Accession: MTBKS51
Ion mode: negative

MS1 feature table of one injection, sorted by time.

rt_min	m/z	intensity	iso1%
14.00	114.940	3.4e1	-
14.00	113.929	1.9e1	-
14.00	641.439	1.2e1	-
14.00	466.327	1.0e1	-
14.01	102.953	1.3e1	-
14.03	101.935	2.2e1	-
14.03	833.512	2.0e1	-
14.03	693.545	1.3e1	-
14.04	216.857	1.8e1	-
14.05	127.936	1.2e1	-
14.06	145.929	1.4e1	-
14.06	457.793	1.3e1	-
14.07	146.937	1.1e1	-
14.08	486.291	2.1e1	-
14.09	465.334	3.2e1	-
14.09	216.861	2.4e1	-
14.09	176.860	1.5e1	-
14.09	300.876	8.1e0	-
14.10	697.498	2.2e1	-
14.11	112.987	1.9e1	-
14.11	823.515	8.1e0	-
14.11	833.522	2.8e1	-
14.12	125.932	3.9e1	-
14.13	447.252	1.1e1	-
14.13	709.513	9.1e0	-
14.14	136.893	1.2e1	-
14.15	137.012	2.5e1	-
14.16	118.933	1.7e1	-
14.16	486.280	1.9e1	-
14.16	113.929	1.8e1	-
14.17	200.863	3.9e1	-
14.17	641.443	1.4e1	-
14.17	645.374	1.2e1	-
14.18	174.865	3.2e1	-
14.19	925.233	1.1e1	-
14.20	136.897	1.4e1	-
14.23	685.505	2.1e1	-
14.23	697.497	1.7e1	-
14.24	691.537	4.7e1	63
14.24	216.860	2.6e1	-
14.25	184.865	9.1e0	-
14.27	518.964	1.4e1	-
14.27	145.921	8.1e0	-
14.27	274.791	1.5e1	-
14.28	201.867	1.5e1	-
14.29	465.339	3.1e1	-
14.29	683.498	2.1e1	-
14.29	118.929	1.7e1	-
14.29	176.856	1.4e1	-
14.29	146.930	1.3e1	-
14.29	429.813	1.2e1	-
14.30	142.949	1.0e1	-
14.33	451.337	4.4e1	-
14.33	101.934	3.2e1	-
14.33	214.868	9.1e0	-
14.34	118.931	2.2e1	-
14.34	669.492	9.1e0	-
14.35	691.549	4.3e1	-
14.35	437.347	1.4e1	-
14.36	200.860	3.8e1	-
14.36	198.864	1.2e1	-
14.37	325.190	1.8e1	-
14.37	693.527	1.6e1	-
14.37	128.935	1.1e1	-
14.38	172.868	1.6e1	-
14.38	451.341	4.8e1	-
14.38	692.543	3.2e1	-
14.38	833.526	2.4e1	-
14.38	127.937	1.3e1	-
14.40	653.271	1.3e1	-
14.40	902.684	1.3e1	-
14.41	452.340	1.9e1	-
14.42	174.869	3.3e1	-
14.42	353.212	2.3e1	-
14.42	437.355	2.2e1	-
14.43	645.530	2.0e1	-
14.44	118.928	2.3e1	-
14.44	485.284	3.5e1	-
14.44	136.897	1.5e1	-
14.44	653.271	1.3e1	-
14.44	128.930	1.1e1	-
14.45	368.976	8.1e0	-
14.46	126.932	8.1e0	-
14.47	176.861	1.4e1	-
14.47	299.261	1.1e1	-
14.47	299.780	1.0e1	-
14.47	290.773	9.1e0	-
14.48	485.291	4.2e1	-
14.48	136.892	1.2e1	-
14.49	353.217	2.1e1	-
14.49	300.875	7.1e0	-
14.49	272.797	1.7e1	-
14.49	234.826	1.0e1	-
14.50	465.351	3.5e1	-
14.51	572.430	1.7e1	-
14.51	183.860	1.3e1	-
14.51	263.172	1.2e1	-
14.51	198.870	9.8e0	-
14.51	127.934	9.1e0	-
14.52	189.858	1.3e1	-
14.52	1034.773	7.1e0	-
14.55	145.934	1.6e1	-
14.56	172.868	1.8e1	-
14.56	283.783	1.2e1	-
14.57	114.938	3.1e1	-
14.57	329.129	1.7e1	-
14.59	655.424	5.4e1	-
14.59	325.192	2.4e1	-
14.60	112.988	2.6e1	-
14.60	683.516	2.1e1	-
14.60	713.186	9.6e0	-
14.60	691.540	5.6e1	-
14.60	113.929	2.7e1	-
14.60	197.862	1.3e1	-
14.60	142.944	1.1e1	-
14.60	1119.842	9.5e0	-
14.61	146.924	1.2e1	-
14.62	117.930	6.7e1	-
14.62	901.680	2.7e1	-
14.62	216.858	2.3e1	-
14.63	465.343	4.4e1	-
14.63	114.940	2.9e1	-
14.64	656.422	2.5e1	-
14.64	437.349	2.4e1	-
14.64	128.932	1.0e1	-
14.64	276.798	8.1e0	-
14.64	175.868	8.1e0	-
14.65	451.340	5.7e1	-
14.65	118.928	2.1e1	-
14.65	201.863	1.7e1	-
14.65	395.264	1.6e1	-
14.65	657.437	1.0e1	-
14.65	127.931	8.9e0	-
14.66	645.531	2.2e1	-
14.66	925.231	1.3e1	-
14.66	693.547	1.9e1	-
14.69	137.015	1.4e1	-
14.70	681.313	2.5e1	-
14.71	451.333	5.5e1	-
14.71	697.490	2.6e1	-
14.72	692.545	4.1e1	-
14.72	136.894	1.4e1	-
14.72	102.954	1.1e1	-
14.72	368.983	1.0e1	-
14.73	274.793	2.0e1	-
14.74	183.861	1.3e1	-
14.75	118.935	1.6e1	-
14.76	199.855	6.1e1	-
14.76	325.196	2.0e1	-
14.76	300.873	8.1e0	-
14.77	901.675	3.1e1	-
14.77	409.251	2.2e1	-
14.77	102.932	1.3e1	-
14.77	142.945	9.1e0	-
14.78	451.332	6.1e1	-
14.78	184.870	1.9e1	-
14.78	613.442	1.6e1	-
14.78	276.793	1.4e1	-
14.79	137.011	1.9e1	-
14.80	174.866	2.8e1	-
14.80	452.344	1.6e1	-
14.80	172.873	1.2e1	-
14.80	344.863	1.1e1	-
14.81	145.931	1.5e1	-
14.82	572.430	2.2e1	-
14.83	466.337	2.0e1	-
14.83	833.511	1.7e1	-
14.84	901.685	2.9e1	-
14.86	902.680	2.9e1	-
14.86	698.508	2.0e1	-
14.87	274.795	2.9e1	-
14.87	112.987	2.8e1	-
14.87	113.931	2.7e1	-
14.87	925.245	1.8e1	-
14.88	437.346	3.5e1	-
14.89	200.860	6.0e1	-
14.89	276.792	1.5e1	-
14.89	290.786	1.5e1	-
14.89	197.864	1.2e1	-
14.91	272.797	2.2e1	-
14.91	127.936	1.5e1	-
14.92	805.607	1.6e1	-
14.92	775.586	1.4e1	-
14.92	473.410	1.2e1	-
14.92	270.868	1.2e1	-
14.93	452.350	2.3e1	-
14.93	887.653	1.2e1	-
14.93	709.488	1.1e1	-
14.93	325.190	3.0e1	-
14.93	669.506	2.9e1	-
14.93	1119.834	1.4e1	83
14.93	529.726	1.0e1	-
14.94	134.898	3.7e1	-
14.94	176.865	2.2e1	-
14.96	102.938	2.9e1	-
14.96	274.792	2.7e1	-
14.96	201.858	2.4e1	-
14.96	190.857	1.2e1	-
14.98	217.859	1.7e1	-
14.98	1033.801	1.7e1	-
14.98	276.796	2.0e1	-
14.99	645.528	3.5e1	-
14.99	172.868	2.0e1	-
14.99	887.683	1.4e1	-
15.00	160.918	9.1e0	-
15.01	112.989	4.8e1	-
15.01	901.687	4.1e1	-
15.01	263.174	1.5e1	-
15.02	697.506	3.7e1	-
15.02	169.877	1.6e1	-
15.02	142.935	1.3e1	-
15.02	573.450	1.3e1	-
15.04	325.186	2.3e1	-
15.04	684.521	1.6e1	-
15.04	189.861	1.5e1	-
15.05	1135.870	2.1e1	-
15.05	1119.868	1.6e1	-
15.06	272.792	2.0e1	-
15.06	136.895	1.5e1	-
15.07	190.862	1.8e1	-
15.08	274.797	4.2e1	-
15.08	118.932	2.8e1	-
15.08	290.783	2.4e1	-
15.08	493.399	1.5e1	-
15.09	692.547	5.5e1	-
15.09	713.187	2.4e1	-
15.11	174.870	3.8e1	-
15.11	113.931	3.7e1	-
15.11	1133.869	2.4e1	-
15.11	531.115	1.1e1	-
15.12	619.262	4.7e1	-
15.12	683.517	4.3e1	-
15.12	685.488	3.6e1	-
15.12	925.253	2.1e1	-
15.12	695.560	1.8e1	-
15.13	627.452	1.3e1	-
15.14	272.798	2.4e1	-
15.14	217.855	2.4e1	-
15.14	1135.843	1.9e1	-
15.15	201.862	3.3e1	-
15.15	437.342	3.3e1	-
15.15	787.613	1.2e1	-
15.15	1119.853	2.8e1	-
15.15	292.786	1.7e1	-
15.16	216.854	7.4e1	-
15.16	274.793	3.8e1	-
15.16	707.510	2.2e1	-
15.16	145.928	1.8e1	-
15.16	241.795	1.1e1	-
15.17	465.343	7.3e1	-
15.17	711.501	3.6e1	-
15.17	197.862	2.5e1	-
15.17	136.897	1.5e1	-
15.17	167.864	1.3e1	-
15.19	669.508	3.7e1	-
15.19	572.435	3.0e1	-
15.19	390.712	2.0e1	-
15.20	125.933	4.9e1	-
15.20	685.501	3.6e1	-
15.20	102.937	2.4e1	-
15.20	201.861	3.1e1	-
15.20	493.394	2.0e1	-
15.22	325.191	2.6e1	-
15.22	275.791	1.5e1	-
15.22	703.477	1.3e1	-
15.23	1121.823	2.4e1	-
15.23	376.720	1.8e1	-
15.23	189.855	1.6e1	-
15.24	669.497	4.0e1	-
15.24	685.484	3.8e1	-
15.24	102.942	2.6e1	-
15.24	647.539	2.2e1	-
15.25	717.584	1.4e1	-
15.26	645.534	5.1e1	-
15.26	684.507	3.2e1	-
15.26	572.444	2.9e1	-
15.26	267.797	1.9e1	-
15.26	712.510	3.0e1	-
15.26	901.423	1.0e1	-
15.27	437.348	4.8e1	-
15.27	713.195	2.6e1	-
15.28	283.786	3.1e1	-
15.28	176.863	2.6e1	-
15.29	915.718	3.2e1	-
15.29	325.195	3.0e1	-
15.29	321.227	2.0e1	-
15.29	183.863	1.9e1	-
15.30	174.868	3.7e1	-
15.31	686.508	2.7e1	-
15.31	374.719	2.7e1	-
15.31	792.479	1.2e1	-
15.31	671.513	9.9e0	-
15.31	461.123	6.4e1	-
15.31	646.541	2.9e1	-
15.32	887.710	2.9e1	-
15.32	217.858	2.4e1	-
15.32	172.867	1.2e1	-
15.33	113.929	4.1e1	-
15.33	479.360	3.5e1	-
15.33	1120.848	3.2e1	-
15.33	699.489	2.2e1	-
15.33	197.861	2.0e1	-
15.33	702.540	1.7e1	-
15.34	697.499	4.4e1	-
15.34	184.867	3.4e1	-
15.34	777.469	2.0e1	-
15.34	145.930	1.4e1	-
15.35	817.489	1.7e1	-
15.36	125.930	5.3e1	-
15.36	693.536	3.9e1	-
15.36	272.793	2.8e1	-
15.37	174.871	3.4e1	-
15.37	642.436	3.2e1	-
15.37	917.706	2.1e1	-
15.37	198.871	1.8e1	-
15.37	591.269	3.8e1	-
15.37	184.871	3.1e1	-
15.37	383.711	2.2e1	-
15.37	276.793	2.2e1	-
15.37	169.877	2.1e1	-
15.37	701.527	1.9e1	-
15.37	898.367	1.2e1	-
15.38	641.428	4.7e1	-
15.38	113.927	4.3e1	-
15.38	112.990	4.1e1	-
15.38	480.384	2.4e1	-
15.38	190.867	1.5e1	-
15.39	1119.846	4.1e1	-
15.39	572.434	4.1e1	-
15.39	466.343	2.9e1	-
15.40	669.506	5.1e1	-
15.40	217.859	2.8e1	-
15.41	274.798	5.1e1	-
15.41	698.498	3.4e1	-
15.41	1135.815	2.0e1	-
15.42	465.345	7.0e1	-
15.42	683.509	6.6e1	-
15.42	118.932	4.5e1	-
15.42	325.186	2.7e1	-
15.42	299.783	2.7e1	-
15.42	283.790	2.7e1	-
15.42	316.788	2.2e1	-
15.42	275.793	1.7e1	-
15.42	125.933	5.4e1	-
15.43	114.938	5.0e1	-
15.43	201.859	4.4e1	-
15.43	396.270	3.9e1	-
15.43	887.706	3.3e1	-
15.43	374.723	2.8e1	-
15.43	376.723	2.4e1	-
15.44	645.532	5.8e1	-
15.44	274.794	4.8e1	-
15.44	485.290	4.4e1	-
15.44	719.532	3.4e1	-
15.44	1120.866	3.1e1	-
15.44	805.629	3.0e1	-
15.44	646.528	2.8e1	-
15.44	707.495	2.5e1	-
15.44	390.706	2.5e1	-
15.44	703.540	1.9e1	-
15.44	384.714	1.3e1	-
15.45	465.341	7.0e1	-
15.45	685.488	3.8e1	-
15.45	466.350	3.4e1	-
15.45	190.861	1.8e1	-
15.45	208.832	1.1e1	-
15.45	397.262	1.1e1	-
15.46	1134.855	3.2e1	-
15.46	915.684	2.7e1	-
15.48	712.514	4.4e1	-
15.48	374.715	3.0e1	-
15.48	801.407	1.2e1	-
15.49	485.283	4.2e1	-
15.49	749.465	1.5e1	-
15.50	711.508	6.5e1	-
15.50	916.677	2.9e1	-
15.51	216.856	7.6e1	-
15.52	805.620	3.2e1	-
15.52	507.388	2.2e1	-
15.52	713.177	1.7e1	-
15.52	453.346	1.3e1	-
15.53	627.437	6.2e1	-
15.53	1120.850	4.5e1	-
15.53	118.931	3.8e1	-
15.53	272.792	2.4e1	-
15.53	299.783	1.9e1	-
15.53	437.349	5.0e1	-
15.53	134.898	3.5e1	-
15.53	476.188	1.1e1	-
15.54	569.407	3.9e1	-
15.54	925.233	2.1e1	-
15.54	926.220	1.2e1	-
15.55	176.864	1.4e1	-
15.55	136.893	1.1e1	-
15.56	114.937	5.7e1	-
15.56	325.189	3.0e1	-
15.56	1106.834	2.1e1	-
15.56	172.868	1.5e1	-
15.56	748.440	1.1e1	-
15.57	645.537	7.2e1	-
